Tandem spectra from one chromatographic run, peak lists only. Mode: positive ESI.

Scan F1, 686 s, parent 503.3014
Masse 125.101 Int. 9
Masse 134.102 Int. 8
Masse 163.124 Int. 8
Masse 200.076 Int. 9
Masse 203.093 Int. 9
Masse 255.133 Int. 10
Masse 287.975 Int. 10
Masse 415.242 Int. 11
Masse 429.398 Int. 8
Masse 437.206 Int. 12
Masse 439.221 Int. 10
Masse 457.293 Int. 28
Masse 501.384 Int. 11
Masse 503.303 Int. 100

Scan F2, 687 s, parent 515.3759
Masse 96.099 Int. 9
Masse 133.087 Int. 9
Masse 145.983 Int. 8
Masse 162.097 Int. 8
Masse 198.031 Int. 8
Masse 228.276 Int. 8
Masse 283.282 Int. 12
Masse 293.032 Int. 8
Masse 295.962 Int. 8
Masse 418.433 Int. 8
Masse 444.826 Int. 8
Masse 453.235 Int. 8
Masse 513.521 Int. 9
Masse 515.374 Int. 100

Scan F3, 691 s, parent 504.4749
Masse 107.086 Int. 8
Masse 224.151 Int. 13
Masse 308.251 Int. 12
Masse 309.258 Int. 8
Masse 325.196 Int. 8
Masse 334.259 Int. 9
Masse 336.283 Int. 14
Masse 392.347 Int. 9
Masse 399.250 Int. 10
Masse 400.249 Int. 8
Masse 437.229 Int. 10
Masse 457.293 Int. 15
Masse 459.249 Int. 8
Masse 504.476 Int. 100

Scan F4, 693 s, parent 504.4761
Masse 142.956 Int. 8
Masse 167.114 Int. 8
Masse 224.150 Int. 8
Masse 307.237 Int. 7
Masse 308.249 Int. 12
Masse 309.251 Int. 8
Masse 336.282 Int. 31
Masse 337.284 Int. 13
Masse 367.097 Int. 8
Masse 399.257 Int. 10
Masse 415.244 Int. 8
Masse 457.294 Int. 20
Masse 501.364 Int. 12
Masse 504.476 Int. 100

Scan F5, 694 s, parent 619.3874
Masse 117.096 Int. 14
Masse 175.108 Int. 12
Masse 187.005 Int. 15
Masse 239.165 Int. 11
Masse 259.134 Int. 13
Masse 287.013 Int. 12
Masse 294.286 Int. 14
Masse 411.158 Int. 11
Masse 558.028 Int. 16
Masse 573.390 Int. 25
Masse 615.596 Int. 11
Masse 617.364 Int. 13
Masse 617.472 Int. 15
Masse 619.394 Int. 100

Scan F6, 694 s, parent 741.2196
Masse 87.047 Int. 85
Masse 101.101 Int. 37
Masse 115.081 Int. 31
Masse 117.094 Int. 50
Masse 186.128 Int. 28
Masse 203.136 Int. 100
Masse 215.168 Int. 24
Masse 229.153 Int. 30
Masse 261.179 Int. 29
Masse 341.208 Int. 28
Masse 417.260 Int. 26
Masse 452.297 Int. 35
Masse 475.309 Int. 32
Masse 707.487 Int. 26

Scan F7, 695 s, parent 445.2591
Masse 95.085 Int. 10
Masse 111.062 Int. 11
Masse 117.057 Int. 9
Masse 125.037 Int. 8
Masse 137.969 Int. 8
Masse 236.963 Int. 11
Masse 273.026 Int. 12
Masse 331.127 Int. 10
Masse 399.253 Int. 21
Masse 400.262 Int. 17
Masse 421.102 Int. 9
Masse 443.318 Int. 12
Masse 443.364 Int. 13
Masse 445.257 Int. 100

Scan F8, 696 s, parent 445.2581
Masse 60.053 Int. 9
Masse 214.963 Int. 8
Masse 278.974 Int. 8
Masse 333.146 Int. 9
Masse 341.211 Int. 15
Masse 343.210 Int. 9
Masse 353.241 Int. 8
Masse 399.256 Int. 23
Masse 400.248 Int. 8
Masse 401.255 Int. 9
Masse 405.275 Int. 10
Masse 443.286 Int. 9
Masse 443.350 Int. 8
Masse 445.259 Int. 100

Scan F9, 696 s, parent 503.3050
Masse 97.102 Int. 13
Masse 115.967 Int. 13
Masse 121.066 Int. 14
Masse 128.922 Int. 13
Masse 153.944 Int. 12
Masse 155.076 Int. 12
Masse 336.282 Int. 20
Masse 437.219 Int. 15
Masse 448.413 Int. 12
Masse 457.294 Int. 29
Masse 458.300 Int. 23
Masse 462.895 Int. 13
Masse 501.386 Int. 15
Masse 503.304 Int. 100

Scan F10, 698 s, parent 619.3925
Masse 161.102 Int. 9
Masse 204.997 Int. 10
Masse 254.998 Int. 8
Masse 273.203 Int. 8
Masse 343.235 Int. 9
Masse 347.036 Int. 9
Masse 393.987 Int. 9
Masse 516.344 Int. 8
Masse 540.037 Int. 15
Masse 573.382 Int. 14
Masse 594.930 Int. 10
Masse 594.971 Int. 9
Masse 617.615 Int. 9
Masse 619.392 Int. 100

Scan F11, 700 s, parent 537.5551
Masse 115.076 Int. 8
Masse 140.980 Int. 8
Masse 204.999 Int. 8
Masse 217.172 Int. 9
Masse 256.272 Int. 14
Masse 281.305 Int. 59
Masse 282.289 Int. 100
Masse 283.293 Int. 17
Masse 299.317 Int. 16
Masse 300.318 Int. 10
Masse 311.304 Int. 29
Masse 371.171 Int. 10
Masse 495.028 Int. 8
Masse 499.305 Int. 8

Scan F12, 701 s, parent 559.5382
Masse 110.062 Int. 8
Masse 163.005 Int. 10
Masse 183.083 Int. 12
Masse 280.272 Int. 24
Masse 311.305 Int. 8
Masse 321.079 Int. 9
Masse 321.831 Int. 11
Masse 416.497 Int. 10
Masse 443.215 Int. 9
Masse 448.862 Int. 9
Masse 515.334 Int. 8
Masse 516.348 Int. 8
Masse 536.382 Int. 9
Masse 559.538 Int. 100

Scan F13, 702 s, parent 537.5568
Masse 117.969 Int. 6
Masse 121.109 Int. 8
Masse 129.994 Int. 6
Masse 201.022 Int. 7
Masse 254.250 Int. 6
Masse 256.274 Int. 18
Masse 281.308 Int. 29
Masse 282.240 Int. 9
Masse 282.289 Int. 100
Masse 283.294 Int. 15
Masse 299.316 Int. 36
Masse 300.324 Int. 14
Masse 311.307 Int. 11
Masse 316.081 Int. 7

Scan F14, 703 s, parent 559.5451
Masse 115.972 Int. 7
Masse 222.989 Int. 6
Masse 240.096 Int. 7
Masse 279.291 Int. 7
Masse 282.289 Int. 6
Masse 308.306 Int. 10
Masse 311.313 Int. 9
Masse 371.179 Int. 9
Masse 391.205 Int. 7
Masse 422.390 Int. 8
Masse 438.176 Int. 11
Masse 490.059 Int. 7
Masse 515.342 Int. 19
Masse 559.539 Int. 100

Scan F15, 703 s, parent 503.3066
Masse 93.076 Int. 10
Masse 97.031 Int. 11
Masse 157.011 Int. 9
Masse 174.045 Int. 9
Masse 322.061 Int. 10
Masse 327.082 Int. 10
Masse 375.280 Int. 9
Masse 399.245 Int. 16
Masse 421.247 Int. 9
Masse 428.023 Int. 9
Masse 457.298 Int. 18
Masse 501.212 Int. 9
Masse 501.362 Int. 20
Masse 503.303 Int. 100

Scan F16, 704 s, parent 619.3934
Masse 117.073 Int. 14
Masse 117.967 Int. 12
Masse 147.092 Int. 10
Masse 177.125 Int. 11
Masse 393.189 Int. 15
Masse 453.243 Int. 12
Masse 467.029 Int. 14
Masse 552.015 Int. 11
Masse 573.428 Int. 11
Masse 594.929 Int. 12
Masse 595.435 Int. 11
Masse 615.747 Int. 12
Masse 617.460 Int. 16
Masse 619.393 Int. 100

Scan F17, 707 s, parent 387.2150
Masse 113.138 Int. 11
Masse 125.058 Int. 10
Masse 133.975 Int. 12
Masse 155.079 Int. 12
Masse 214.166 Int. 10
Masse 241.889 Int. 13
Masse 324.336 Int. 20
Masse 341.209 Int. 39
Masse 342.214 Int. 24
Masse 385.196 Int. 11
Masse 385.271 Int. 59
Masse 385.305 Int. 17
Masse 385.440 Int. 10
Masse 387.217 Int. 100

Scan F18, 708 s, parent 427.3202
Masse 115.970 Int. 10
Masse 135.119 Int. 10
Masse 139.123 Int. 10
Masse 147.038 Int. 12
Masse 167.015 Int. 10
Masse 175.038 Int. 13
Masse 294.953 Int. 10
Masse 301.124 Int. 10
Masse 308.223 Int. 10
Masse 311.309 Int. 14
Masse 324.341 Int. 17
Masse 361.158 Int. 12
Masse 383.255 Int. 11
Masse 427.321 Int. 100

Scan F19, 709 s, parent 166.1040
Masse 83.064 Int. 8
Masse 106.907 Int. 11
Masse 107.062 Int. 21
Masse 108.085 Int. 9
Masse 108.105 Int. 7
Masse 108.910 Int. 6
Masse 109.080 Int. 6
Masse 118.970 Int. 4
Masse 124.091 Int. 100
Masse 125.094 Int. 8
Masse 166.104 Int. 7

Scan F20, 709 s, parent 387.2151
Masse 137.104 Int. 9
Masse 148.982 Int. 10
Masse 151.054 Int. 9
Masse 173.015 Int. 9
Masse 176.135 Int. 9
Masse 177.028 Int. 11
Masse 283.160 Int. 29
Masse 322.320 Int. 9
Masse 325.343 Int. 16
Masse 341.210 Int. 24
Masse 342.219 Int. 17
Masse 385.195 Int. 12
Masse 385.272 Int. 43
Masse 387.215 Int. 100

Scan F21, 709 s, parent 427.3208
Masse 147.059 Int. 9
Masse 173.072 Int. 9
Masse 179.020 Int. 10
Masse 187.040 Int. 9
Masse 212.246 Int. 9
Masse 217.134 Int. 12
Masse 256.275 Int. 11
Masse 261.055 Int. 9
Masse 324.341 Int. 19
Masse 357.161 Int. 9
Masse 415.070 Int. 11
Masse 425.207 Int. 9
Masse 425.356 Int. 11
Masse 427.319 Int. 100

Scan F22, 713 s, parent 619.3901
Masse 99.080 Int. 14
Masse 191.036 Int. 10
Masse 405.266 Int. 10
Masse 423.210 Int. 10
Masse 433.053 Int. 11
Masse 456.014 Int. 11
Masse 516.343 Int. 10
Masse 539.630 Int. 11
Masse 557.556 Int. 11
Masse 573.383 Int. 15
Masse 574.385 Int. 11
Masse 617.430 Int. 19
Masse 617.738 Int. 12
Masse 619.393 Int. 100

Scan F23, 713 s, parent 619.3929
Masse 187.112 Int. 10
Masse 199.037 Int. 9
Masse 327.005 Int. 12
Masse 336.995 Int. 11
Masse 402.964 Int. 9
Masse 471.355 Int. 10
Masse 487.394 Int. 10
Masse 510.995 Int. 10
Masse 540.015 Int. 13
Masse 582.387 Int. 10
Masse 591.170 Int. 11
Masse 617.421 Int. 11
Masse 617.484 Int. 18
Masse 619.392 Int. 100

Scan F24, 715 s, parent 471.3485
Masse 115.080 Int. 8
Masse 142.985 Int. 7
Masse 156.926 Int. 9
Masse 191.031 Int. 7
Masse 197.976 Int. 6
Masse 327.254 Int. 8
Masse 332.993 Int. 10
Masse 339.695 Int. 7
Masse 425.312 Int. 7
Masse 427.284 Int. 10
Masse 430.015 Int. 6
Masse 469.346 Int. 9
Masse 469.356 Int. 7
Masse 471.351 Int. 100

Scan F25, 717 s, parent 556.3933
Masse 87.045 Int. 78
Masse 96.927 Int. 60
Masse 115.968 Int. 100
Masse 133.092 Int. 85
Masse 169.100 Int. 61
Masse 177.116 Int. 55
Masse 296.299 Int. 53
Masse 311.312 Int. 71
Masse 339.214 Int. 56
Masse 425.492 Int. 53
Masse 469.936 Int. 63
Masse 553.378 Int. 81
Masse 553.865 Int. 61
Masse 554.361 Int. 84

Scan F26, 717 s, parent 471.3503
Masse 88.062 Int. 7
Masse 117.967 Int. 6
Masse 117.982 Int. 6
Masse 158.056 Int. 6
Masse 173.094 Int. 7
Masse 213.907 Int. 6
Masse 265.008 Int. 7
Masse 277.072 Int. 7
Masse 297.001 Int. 6
Masse 351.185 Int. 7
Masse 380.322 Int. 6
Masse 428.314 Int. 6
Masse 468.661 Int. 6
Masse 471.350 Int. 100

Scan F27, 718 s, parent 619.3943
Masse 88.047 Int. 11
Masse 115.080 Int. 11
Masse 165.096 Int. 13
Masse 365.029 Int. 11
Masse 382.998 Int. 11
Masse 414.354 Int. 12
Masse 449.385 Int. 11
Masse 481.112 Int. 12
Masse 553.368 Int. 11
Masse 571.196 Int. 14
Masse 573.380 Int. 28
Masse 594.405 Int. 11
Masse 617.435 Int. 12
Masse 619.391 Int. 100

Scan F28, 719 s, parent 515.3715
Masse 89.076 Int. 13
Masse 115.970 Int. 11
Masse 117.970 Int. 10
Masse 228.243 Int. 10
Masse 269.926 Int. 11
Masse 279.039 Int. 9
Masse 299.252 Int. 11
Masse 330.139 Int. 11
Masse 332.763 Int. 9
Masse 408.855 Int. 10
Masse 469.333 Int. 19
Masse 470.352 Int. 9
Masse 472.191 Int. 11
Masse 515.375 Int. 100

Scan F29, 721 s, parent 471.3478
Masse 133.981 Int. 11
Masse 156.095 Int. 12
Masse 168.049 Int. 11
Masse 193.166 Int. 11
Masse 203.150 Int. 11
Masse 203.916 Int. 13
Masse 254.991 Int. 10
Masse 263.076 Int. 12
Masse 290.191 Int. 12
Masse 293.206 Int. 11
Masse 302.272 Int. 9
Masse 421.906 Int. 10
Masse 450.345 Int. 11
Masse 471.351 Int. 100

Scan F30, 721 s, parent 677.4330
Masse 109.109 Int. 13
Masse 126.985 Int. 10
Masse 147.006 Int. 15
Masse 324.003 Int. 10
Masse 369.852 Int. 9
Masse 395.216 Int. 11
Masse 397.218 Int. 13
Masse 481.333 Int. 9
Masse 631.423 Int. 19
Masse 632.427 Int. 13
Masse 652.958 Int. 11
Masse 654.939 Int. 10
Masse 675.471 Int. 16
Masse 677.433 Int. 100

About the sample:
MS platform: maXis
Run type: blank
Method: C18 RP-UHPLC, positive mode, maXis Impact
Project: Breast Milk metabolomics - Solvent Screen - take 2
Accession: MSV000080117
